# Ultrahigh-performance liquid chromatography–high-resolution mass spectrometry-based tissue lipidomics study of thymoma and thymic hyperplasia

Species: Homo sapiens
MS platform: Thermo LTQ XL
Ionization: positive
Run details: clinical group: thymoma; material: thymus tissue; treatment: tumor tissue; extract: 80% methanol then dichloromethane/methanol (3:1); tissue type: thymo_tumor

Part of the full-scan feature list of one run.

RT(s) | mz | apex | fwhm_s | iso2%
1018 | 900.900 | 2.5e4 | 5 | 61
1018 | 875.913 | 2.1e4 | 6 | -
1018 | 900.667 | 2.0e4 | 7 | -
1018 | 900.945 | 1.7e4 | 6 | -
1018 | 848.689 | 1.6e4 | 4 | -
1018 | 198.739 | 1.3e4 | 5 | -
1018 | 198.744 | 1.1e4 | 4 | -
1019 | 879.738 | 6.5e4 | 10 | -
1019 | 877.776 | 1.8e4 | 6 | -
1019 | 218.950 | 1.8e4 | 7 | -
1019 | 904.798 | 1.5e4 | 6 | -
1019 | 225.454 | 1.4e4 | 7 | -
1020 | 218.699 | 3.2e4 | 7 | -
1020 | 283.741 | 3.1e4 | 8 | -
1020 | 849.747 | 3.1e4 | 7 | -
1020 | 225.203 | 2.6e4 | 7 | -
1020 | 198.735 | 2.4e4 | 14 | -
1020 | 928.870 | 1.8e4 | 9 | -
1020 | 429.227 | 1.6e4 | 9 | -
1020 | 875.944 | 1.6e4 | 4 | -
1020 | 100.537 | 1.5e4 | 5 | -
1020 | 965.757 | 1.2e4 | 9 | -
1021 | 103.316 | 7.5e4 | 11 | -
1021 | 905.753 | 4.9e4 | 11 | -
1021 | 901.753 | 4.4e4 | 6 | -
1021 | 196.858 | 4.0e4 | 6 | -
1021 | 938.812 | 2.5e4 | 10 | -
1021 | 198.732 | 2.4e4 | 6 | -
1021 | 895.713 | 2.4e4 | 8 | -
1021 | 921.727 | 1.9e4 | 11 | -
1021 | 901.887 | 1.9e4 | 8 | -
1021 | 907.758 | 1.4e4 | 8 | -
1021 | 958.878 | 1.1e4 | 5 | -
1022 | 900.850 | 6.2e4 | 10 | 80
1022 | 900.743 | 3.3e4 | 10 | -
1022 | 273.493 | 2.4e4 | 10 | -
1022 | 926.847 | 2.2e4 | 4 | -
1022 | 794.921 | 1.8e4 | 7 | -
1022 | 815.831 | 1.5e4 | 5 | -
1022 | 874.979 | 1.3e4 | 5 | -
1022 | 901.003 | 1.2e4 | 6 | -
1022 | 881.746 | 1.2e4 | 11 | -
1022 | 618.087 | 1.2e4 | 9 | -
1023 | 196.860 | 3.1e4 | 7 | -
1023 | 841.846 | 2.6e4 | 7 | -
1023 | 900.732 | 2.2e4 | 5 | -
1023 | 502.291 | 1.9e4 | 7 | -
1024 | 931.768 | 2.1e4 | 12 | -
1024 | 932.801 | 1.4e4 | 14 | -
1026 | 1004.860 | 3.3e4 | 14 | -
1027 | 118.086 | 1.1e5 | 251 | -
1027 | 105.872 | 9.8e4 | 9 | -
1027 | 105.983 | 6.3e4 | 8 | -
1027 | 196.855 | 1.5e4 | 4 | -
1028 | 914.815 | 8.3e4 | 8 | -
1028 | 108.986 | 2.2e4 | 6 | -
1028 | 942.845 | 2.0e4 | 9 | -
1029 | 1006.877 | 3.7e4 | 8 | 25
1029 | 957.783 | 1.2e4 | 6 | -
1030 | 324.216 | 5.6e4 | 10 | -
1030 | 106.095 | 5.4e4 | 10 | -
1030 | 908.803 | 2.9e4 | 9 | -
1030 | 932.772 | 1.4e4 | 11 | -
1031 | 940.829 | 1.5e4 | 15 | -
1031 | 196.854 | 1.2e4 | 4 | -
1032 | 882.789 | 5.8e4 | 6 | 13
1032 | 856.774 | 1.6e4 | 7 | -
1033 | 748.525 | 3.2e4 | 7 | -
1033 | 1178.940 | 1.6e4 | 9 | -
1034 | 1152.926 | 8.1e4 | 7 | 29
1034 | 544.338 | 5.0e4 | 8 | -
1035 | 196.856 | 3.2e4 | 10 | -
1035 | 877.869 | 2.0e4 | 7 | -
1035 | 903.725 | 1.4e4 | 6 | -
1035 | 794.933 | 1.3e4 | 8 | -
1035 | 859.775 | 1.1e4 | 6 | -
1035 | 930.898 | 1.1e4 | 10 | -
1036 | 219.203 | 2.1e4 | 7 | -
1036 | 225.707 | 1.9e4 | 8 | -
1037 | 103.540 | 6.8e4 | 9 | -
1037 | 907.768 | 3.8e4 | 10 | 28
1037 | 283.741 | 2.7e4 | 8 | -
1037 | 897.729 | 2.0e4 | 10 | -
1037 | 923.742 | 1.6e4 | 8 | -
1037 | 855.739 | 1.6e4 | 9 | -
1037 | 794.946 | 1.3e4 | 11 | -
1037 | 198.737 | 1.3e4 | 14 | -
1037 | 219.454 | 1.1e4 | 8 | -
1037 | 881.754 | 4.5e4 | 10 | 30
1037 | 528.306 | 4.0e4 | 13 | -
1037 | 902.749 | 1.8e4 | 7 | -
1037 | 878.855 | 1.8e4 | 7 | -
1037 | 881.823 | 1.8e4 | 5 | -
1037 | 928.799 | 1.8e4 | 9 | 77
1037 | 429.241 | 1.2e4 | 10 | -
1038 | 750.541 | 8.8e4 | 6 | 9
1038 | 198.739 | 2.2e4 | 9 | -
1039 | 103.317 | 1.2e5 | 8 | -
1039 | 884.804 | 1.3e4 | 9 | -
1040 | 933.784 | 2.0e4 | 7 | -
1040 | 858.790 | 1.2e4 | 7 | -
1041 | 980.862 | 1.1e5 | 8 | -
1041 | 106.319 | 3.3e4 | 6 | -
1041 | 1155.946 | 1.2e4 | 6 | -
1042 | 106.096 | 4.8e4 | 7 | -
1042 | 106.207 | 2.6e4 | 6 | -
1042 | 1007.880 | 1.3e4 | 9 | -
1043 | 916.831 | 7.6e4 | 8 | -
1043 | 944.861 | 2.6e4 | 9 | -
1043 | 1009.895 | 1.8e4 | 7 | -
1043 | 1008.892 | 1.7e4 | 10 | -
1044 | 838.785 | 1.0e5 | 10 | 13
1044 | 918.847 | 1.0e5 | 6 | 13
1047 | 504.307 | 1.8e4 | 8 | -
1047 | 857.755 | 1.6e4 | 6 | -
1049 | 910.819 | 3.2e4 | 6 | 28
1050 | 526.291 | 8.7e4 | 7 | -
1050 | 530.322 | 6.2e4 | 7 | -
1050 | 884.805 | 2.4e4 | 7 | -
1050 | 776.556 | 2.3e4 | 7 | -
1050 | 1180.957 | 1.5e4 | 9 | 33
1051 | 103.429 | 6.3e4 | 10 | -
1051 | 909.785 | 3.7e4 | 9 | 15
1051 | 106.543 | 1.2e4 | 10 | -
1052 | 103.653 | 1.0e5 | 7 | -
1052 | 100.762 | 9.3e4 | 7 | -
1052 | 103.764 | 5.7e4 | 7 | -
1052 | 103.541 | 3.7e4 | 9 | -
1053 | 1104.926 | 2.4e4 | 8 | 23
1053 | 100.874 | 2.1e4 | 6 | -
1053 | 883.770 | 2.1e4 | 7 | 21
1053 | 496.337 | 1.3e4 | 8 | -
1053 | 925.758 | 1.2e4 | 8 | 32
1053 | 909.853 | 1.2e4 | 7 | -
1056 | 196.853 | 1.2e4 | 9 | -
1057 | 480.306 | 1.1e4 | 7 | -
1058 | 984.893 | 3.8e4 | 16 | 20
1059 | 118.086 | 1.0e5 | 4 | -
1059 | 132.101 | 9.6e4 | 261 | -
1059 | 862.819 | 1.3e4 | 9 | -
1060 | 892.831 | 5.0e4 | 10 | -
1060 | 918.845 | 3.9e4 | 8 | -
1060 | 920.861 | 2.6e4 | 8 | 18
1060 | 946.876 | 1.9e4 | 7 | 19
1062 | 100.986 | 2.8e4 | 6 | -
1062 | 885.785 | 1.4e4 | 6 | 25
1062 | 504.306 | 1.3e4 | 6 | -
1063 | 116.143 | 6.9e4 | 28 | -
1063 | 101.098 | 1.4e4 | 4 | -
1064 | 118.086 | 9.8e4 | 5 | -
1066 | 986.907 | 2.7e4 | 9 | 20
1066 | 103.653 | 1.7e4 | 6 | -
1068 | 100.762 | 3.5e4 | 7 | -
1068 | 100.874 | 2.0e4 | 5 | -
1068 | 103.877 | 1.9e4 | 5 | -
1070 | 132.101 | 9.1e4 | 7 | -
1071 | 504.512 | 4.1e4 | 5 | -
1071 | 530.527 | 1.8e4 | 8 | -
